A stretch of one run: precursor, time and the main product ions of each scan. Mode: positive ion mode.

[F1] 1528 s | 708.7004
146.1044, 83; 323.6591, 80; 328.3198, 78; 341.4213, 63; 359.3659, 279; 380.8157, 41; 381.4221, 77; 423.3418, 90; 424.6979, 121; 438.7349, 24; 439.5031, 113; 440.9298, 37; 478.7251, 67; 484.4089, 59; 493.8912, 125; 496.4780, 41; 537.8009, 97; 541.5870, 40; 548.7996, 241; 561.6063, 171; 605.5974, 112; 614.8062, 39; 621.8422, 46; 631.5228, 88; 632.7726, 1000; 648.6119, 43; 650.7521, 817; 651.7100, 102; 652.5582, 191; 663.1964, 71; 666.8801, 65; 675.8353, 275; 676.6822, 227; 689.4451, 109; 690.9116, 239; 691.5366, 343

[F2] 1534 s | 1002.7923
338.3627, 34; 399.4493, 36; 400.4519, 128; 401.3069, 57; 478.4537, 41; 504.4667, 118; 578.4968, 42; 588.6854, 34; 605.7851, 33; 655.7594, 47; 656.7487, 144; 657.8419, 74; 659.0267, 44; 664.7738, 34; 720.8954, 39; 738.6536, 391; 764.8695, 33; 766.4620, 134; 819.0803, 53; 819.8958, 117; 869.6701, 64; 870.8321, 99; 911.8800, 85; 912.7595, 54; 920.8263, 124; 934.6109, 142; 941.8498, 43; 942.8851, 159; 943.8255, 130; 944.7225, 44; 967.9711, 44; 970.9095, 33; 983.8553, 1000; 984.8396, 763; 985.6927, 115; 986.9355, 88

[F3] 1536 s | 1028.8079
406.4055, 36; 476.3139, 34; 504.3669, 286; 522.2811, 115; 546.5273, 33; 679.5958, 56; 682.6907, 36; 683.6033, 181; 684.5628, 36; 690.5361, 37; 736.6598, 38; 746.6900, 251; 764.5657, 1000; 765.4279, 46; 776.6118, 42; 843.7286, 46; 844.9356, 168; 845.9735, 123; 852.9030, 35; 881.0529, 56; 884.9247, 51; 888.6091, 45; 904.8992, 44; 940.9277, 59; 946.8075, 130; 960.5031, 39; 967.9243, 242; 968.7447, 969; 969.8342, 500; 970.7671, 74; 982.8657, 118; 996.3256, 89; 998.8418, 279; 1009.8487, 127; 1010.8591, 196; 1011.7768, 85

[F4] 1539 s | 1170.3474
457.3477, 270; 672.8074, 137; 786.8970, 141; 788.8119, 246; 793.6768, 317; 808.7766, 267; 837.8470, 300; 847.4857, 239; 853.1058, 130; 867.7875, 165; 889.2796, 168; 898.8756, 212; 919.8003, 704; 974.2811, 216; 1007.3744, 169; 1021.8321, 313; 1025.1313, 210; 1027.0325, 196; 1029.9447, 312; 1031.0636, 549; 1032.1217, 424; 1051.0005, 363; 1051.9543, 684; 1053.0404, 120; 1088.9188, 553; 1110.3506, 287; 1111.1324, 214; 1111.9637, 242; 1124.9965, 193; 1128.4011, 180; 1129.2150, 143; 1135.2052, 275; 1135.9706, 255; 1152.9803, 1000; 1154.2020, 710; 1161.6410, 580

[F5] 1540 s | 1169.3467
461.2547, 146; 573.0166, 135; 605.7465, 188; 619.5137, 169; 667.1526, 155; 668.3305, 157; 764.8149, 156; 773.7762, 156; 837.8311, 159; 863.7163, 204; 872.8795, 133; 918.9636, 153; 991.9448, 192; 997.8835, 132; 998.7750, 183; 1024.6055, 138; 1025.9336, 520; 1027.0148, 270; 1030.5240, 336; 1031.1848, 191; 1050.9579, 128; 1051.9120, 1000; 1054.1630, 166; 1069.0354, 131; 1073.8009, 189; 1083.9187, 211; 1088.9462, 174; 1102.0977, 244; 1108.0801, 235; 1110.4025, 483; 1111.2120, 217; 1119.8667, 171; 1134.4500, 385; 1151.5137, 472; 1152.5776, 775; 1153.5586, 252

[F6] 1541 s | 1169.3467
414.3610, 186; 864.6116, 270; 873.5700, 165; 883.2535, 245; 890.9093, 329; 904.8474, 167; 906.8033, 222; 912.3757, 295; 920.8066, 256; 964.9612, 179; 1011.0543, 273; 1019.5796, 247; 1025.0632, 809; 1026.0732, 614; 1026.9181, 196; 1034.1035, 199; 1050.9910, 875; 1051.9756, 1000; 1053.0677, 386; 1072.0339, 264; 1084.0046, 383; 1087.5754, 562; 1089.4647, 182; 1095.1788, 231; 1100.7837, 589; 1101.7330, 352; 1108.8868, 670; 1109.6018, 330; 1111.1293, 584; 1111.8684, 461; 1125.3540, 511; 1127.9036, 268; 1150.4427, 319; 1151.5139, 796; 1152.4415, 441; 1153.1952, 223

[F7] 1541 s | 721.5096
184.1480, 964; 185.1110, 67; 212.0641, 65; 291.2677, 67; 308.3331, 111; 335.2933, 70; 364.3865, 117; 365.4311, 150; 366.4462, 155; 397.3663, 1000; 435.4688, 108; 437.5102, 236; 438.2866, 170; 464.3131, 83; 465.2540, 171; 533.4887, 85; 557.1427, 85; 563.8328, 80; 571.5994, 123; 581.4398, 139; 597.6941, 144; 603.6401, 70; 606.8996, 105; 623.6224, 155; 633.8289, 82; 638.6746, 131; 639.6706, 105; 660.8896, 186; 661.6720, 413; 662.8320, 147; 663.5545, 173; 676.7753, 65; 679.8723, 74; 702.7817, 526; 703.8417, 761; 704.6752, 157

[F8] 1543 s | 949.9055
132.0662, 22; 268.3013, 77; 338.3071, 178; 399.3600, 1000; 400.3632, 69; 605.6012, 689; 606.6042, 84; 949.9059, 30

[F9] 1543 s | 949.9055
268.3216, 33; 399.6647, 1000; 605.7399, 823; 606.3759, 320

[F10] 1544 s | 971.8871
634.8826, 21; 841.0617, 60; 896.1169, 38; 940.0900, 1000; 941.0611, 350; 954.1385, 50

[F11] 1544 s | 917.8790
268.3015, 47; 338.3070, 86; 367.3336, 1000; 605.6011, 406; 618.5983, 21; 917.8803, 358

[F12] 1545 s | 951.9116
132.0662, 28; 268.3007, 79; 269.3044, 56; 338.3071, 147; 339.3104, 149; 340.3139, 46; 399.3601, 778; 400.3633, 1000; 401.3661, 366; 605.6016, 216; 606.6041, 657; 607.6075, 742; 951.9171, 88

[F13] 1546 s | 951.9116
268.3129, 27; 269.3104, 25; 399.4033, 528; 400.3853, 643; 401.3888, 228; 605.6896, 342; 606.6883, 1000; 607.6573, 853; 933.9651, 32; 951.8986, 33

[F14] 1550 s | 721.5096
184.1430, 1000; 185.1048, 158; 338.3846, 163; 364.4243, 129; 365.3707, 43; 366.4049, 88; 382.8434, 42; 397.3453, 248; 427.6622, 78; 437.1927, 63; 440.5307, 49; 463.2547, 34; 464.1416, 50; 465.3479, 43; 486.5090, 35; 520.6851, 68; 543.5206, 32; 567.6415, 35; 573.3720, 56; 576.5706, 57; 581.7047, 56; 595.4777, 113; 597.6296, 119; 605.3915, 44; 617.6359, 37; 635.4656, 36; 639.1434, 33; 639.8997, 38; 661.5787, 120; 663.6479, 119; 677.5203, 57; 684.6443, 33; 693.6503, 54; 702.8760, 411; 703.7403, 381; 704.6184, 148

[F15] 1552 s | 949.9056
132.0663, 22; 146.9827, 168; 268.3013, 80; 338.3073, 178; 399.3603, 1000; 605.6014, 714; 744.6973, 73; 766.6810, 126; 890.6738, 46; 949.9084, 38

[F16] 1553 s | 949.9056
399.4495, 341; 605.9351, 1000; 766.7790, 52; 890.7051, 297

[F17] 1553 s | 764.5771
184.1361, 48; 441.4976, 21; 443.4707, 20; 446.4409, 49; 497.5914, 233; 509.5988, 34; 510.7174, 37; 525.1566, 23; 579.5963, 58; 592.7394, 23; 618.7332, 23; 641.6801, 20; 663.6078, 75; 666.3980, 26; 679.6334, 30; 682.2715, 26; 690.8425, 23; 701.5861, 22; 703.7818, 21; 704.7625, 41; 706.7343, 50; 721.7197, 48; 745.6569, 455; 746.6291, 1000; 747.5464, 116; 748.6368, 32

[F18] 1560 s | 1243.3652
622.2835, 108; 623.4941, 146; 640.6147, 94; 769.7278, 120; 803.8008, 146; 836.8777, 94; 847.4373, 127; 894.7776, 100; 896.4073, 179; 897.2908, 203; 897.9594, 121; 901.9023, 87; 905.6198, 140; 909.8203, 126; 913.9247, 98; 923.0298, 103; 923.9328, 424; 924.8215, 145; 951.9083, 124; 956.5013, 86; 1008.0901, 82; 1054.5936, 81; 1100.7014, 77; 1125.9049, 104; 1159.0259, 148; 1162.9878, 212; 1168.9410, 85; 1176.1343, 195; 1176.7794, 96; 1184.1023, 418; 1215.0710, 98; 1219.4574, 178; 1225.1237, 318; 1226.0798, 859; 1227.1530, 1000; 1227.9180, 106

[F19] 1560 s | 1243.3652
585.5238, 51; 594.3549, 60; 621.3332, 223; 622.2297, 61; 802.6342, 52; 854.9135, 54; 869.0598, 63; 902.6335, 100; 903.7119, 307; 904.6333, 209; 922.7260, 463; 923.9116, 362; 931.8931, 54; 980.8975, 49; 1101.7472, 61; 1102.6536, 83; 1110.8364, 67; 1112.0948, 58; 1120.0354, 58; 1127.1691, 62; 1127.8593, 57; 1132.1044, 63; 1142.2285, 61; 1161.0383, 101; 1161.8368, 86; 1174.8873, 161; 1175.6433, 57; 1182.9156, 159; 1184.0007, 154; 1184.6459, 70; 1185.6665, 48; 1199.2217, 79; 1206.5442, 48; 1225.0837, 1000; 1226.0479, 977; 1226.8334, 150

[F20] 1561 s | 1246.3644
414.3321, 111; 621.3965, 67; 626.6686, 173; 695.8165, 172; 696.6582, 154; 877.5957, 224; 897.0154, 368; 897.9267, 225; 903.5444, 67; 926.0375, 81; 930.8414, 62; 939.7919, 90; 943.6748, 100; 953.8264, 194; 967.2070, 49; 987.3606, 80; 995.4346, 186; 1031.6843, 66; 1052.2878, 159; 1061.0594, 187; 1078.8541, 103; 1126.5508, 52; 1160.8020, 237; 1163.9614, 204; 1177.5265, 180; 1181.0853, 308; 1185.1573, 214; 1186.2759, 206; 1187.7052, 287; 1188.5469, 184; 1196.1090, 68; 1201.6292, 67; 1216.2291, 314; 1217.0320, 282; 1228.0122, 1000; 1229.0657, 489

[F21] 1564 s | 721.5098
184.1058, 1000; 310.7741, 49; 338.3454, 158; 339.3997, 86; 340.3747, 118; 364.2873, 218; 365.3833, 118; 397.3100, 428; 436.4296, 55; 437.2064, 156; 445.2825, 85; 462.4101, 60; 463.4221, 63; 533.9211, 78; 563.6379, 51; 595.4858, 286; 597.4425, 139; 601.7635, 70; 623.6415, 139; 635.4843, 97; 636.6459, 159; 639.3206, 162; 653.2169, 46; 661.6531, 218; 663.6219, 126; 674.6968, 48; 675.5821, 46; 678.8640, 98; 679.8243, 97; 685.8073, 72; 694.6227, 47; 697.2467, 62; 702.6865, 532; 703.6857, 519; 704.6078, 84; 718.2671, 48

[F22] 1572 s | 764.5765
409.4448, 29; 465.4576, 289; 467.4630, 168; 491.5526, 162; 493.4453, 1000; 494.6642, 24; 495.5260, 30; 497.6562, 95; 507.5159, 107; 508.5272, 21; 509.6758, 21; 511.3414, 22; 519.5173, 388; 521.6028, 500; 547.5220, 345; 549.6160, 224; 575.5406, 146; 577.5935, 21; 579.5838, 20; 603.7690, 84; 623.6710, 60; 640.8601, 20; 660.5696, 23; 663.2834, 24; 678.7941, 30; 682.3739, 21; 703.9481, 41; 705.7078, 64; 706.7211, 22; 729.7195, 29; 745.6358, 669; 746.6154, 770; 747.6688, 234

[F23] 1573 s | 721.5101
184.1371, 1000; 185.1157, 98; 292.3439, 45; 337.6609, 50; 338.3861, 63; 357.3773, 72; 364.3866, 304; 397.3913, 256; 437.3214, 131; 443.2772, 85; 475.7985, 44; 513.6793, 48; 547.4324, 86; 577.8000, 69; 580.7394, 123; 581.6612, 76; 589.7982, 52; 595.4252, 196; 597.5186, 248; 601.6531, 130; 605.2610, 160; 619.6013, 68; 623.7919, 84; 633.5982, 95; 638.9160, 73; 639.5487, 106; 647.5486, 85; 653.9255, 47; 661.4382, 165; 663.5184, 201; 677.4491, 50; 685.7173, 65; 692.9312, 58; 702.6351, 344; 703.6556, 459; 704.6871, 96

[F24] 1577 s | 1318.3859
692.6941, 54; 914.5334, 156; 949.2413, 91; 962.8713, 83; 984.7260, 169; 1035.0404, 94; 1051.0419, 79; 1081.6588, 133; 1097.7754, 27; 1133.2263, 168; 1173.1692, 46; 1219.1532, 86; 1231.2024, 108; 1235.0586, 156; 1258.7279, 130; 1259.3682, 560; 1261.3876, 263; 1267.9735, 200; 1273.5126, 176; 1275.4652, 231; 1288.7965, 117; 1299.0638, 71; 1301.1558, 1000; 1302.0444, 34

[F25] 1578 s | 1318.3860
686.2759, 464; 1012.2319, 633; 1022.7849, 289; 1132.0410, 55; 1228.1713, 574; 1258.9595, 286; 1260.5042, 509; 1261.1205, 123; 1282.1205, 312; 1300.5118, 1000

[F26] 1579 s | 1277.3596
281.1371, 229; 282.0174, 196; 283.2904, 135; 324.9838, 225; 326.0216, 74; 326.9940, 90; 341.1143, 417; 342.2418, 126; 343.0275, 157; 355.1245, 1000; 356.0539, 392; 357.0929, 84; 415.1263, 185; 416.2419, 78; 429.1206, 710; 430.1619, 278; 431.2387, 115; 489.2106, 73; 503.0931, 270; 504.2158, 108; 505.0767, 138; 575.7838, 98; 652.3506, 70; 1000.2161, 110; 1108.4379, 99; 1143.2518, 90; 1160.0070, 99; 1190.5381, 90; 1195.6438, 106; 1197.1373, 70; 1218.3723, 312; 1220.1392, 224; 1225.2134, 366; 1244.3510, 89; 1260.1422, 292; 1261.0953, 624

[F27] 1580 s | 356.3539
88.0768, 204; 119.1401, 119; 249.2927, 400; 253.2656, 49; 268.2191, 141; 269.7557, 148; 271.2222, 258; 272.1971, 276; 298.0327, 118; 314.1744, 1000; 329.6728, 82; 339.3882, 164

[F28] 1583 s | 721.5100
184.0563, 1000; 185.1968, 106; 283.2975, 54; 364.4392, 226; 385.3583, 37; 397.3521, 281; 409.2767, 52; 437.3522, 168; 469.0598, 70; 499.3195, 41; 520.4160, 40; 549.5550, 44; 578.7718, 44; 580.6315, 52; 581.6790, 126; 595.4728, 242; 597.6421, 62; 633.5210, 40; 637.3591, 40; 638.8195, 114; 639.8634, 86; 647.5783, 67; 649.7235, 42; 653.1806, 121; 661.6498, 188; 663.6139, 257; 664.4085, 46; 673.6371, 52; 675.6640, 89; 685.0307, 38; 685.7116, 80; 687.4370, 37; 689.8373, 44; 702.8690, 448; 703.8445, 325; 704.6243, 95

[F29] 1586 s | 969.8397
104.0059, 42; 134.0814, 38; 157.0162, 34; 184.0745, 1000; 200.0848, 39; 212.9821, 40; 220.7652, 35; 323.7519, 45; 354.2110, 38; 396.3684, 45; 407.4766, 38; 438.2900, 38; 483.4756, 45; 506.3390, 75; 548.8026, 40; 559.8972, 47; 603.3386, 43; 607.1197, 46

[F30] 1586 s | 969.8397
624.6073, 23; 662.5930, 26; 685.6221, 1000; 713.6061, 52; 717.5496, 24; 851.7571, 31; 871.7516, 27; 880.8898, 25; 887.6713, 124; 909.6173, 137; 910.4229, 30; 911.7064, 94; 912.8716, 20; 951.4041, 41; 952.1087, 45; 953.0217, 22

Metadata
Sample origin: Homo sapiens
Acquired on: LTQ Orbitrap Velos
Preparation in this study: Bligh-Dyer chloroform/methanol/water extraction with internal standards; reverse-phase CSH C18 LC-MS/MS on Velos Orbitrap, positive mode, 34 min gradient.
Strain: HEK293T
Time: 48 h
Material: cells
Treatment: viral protein NSP12 plasmid
Project: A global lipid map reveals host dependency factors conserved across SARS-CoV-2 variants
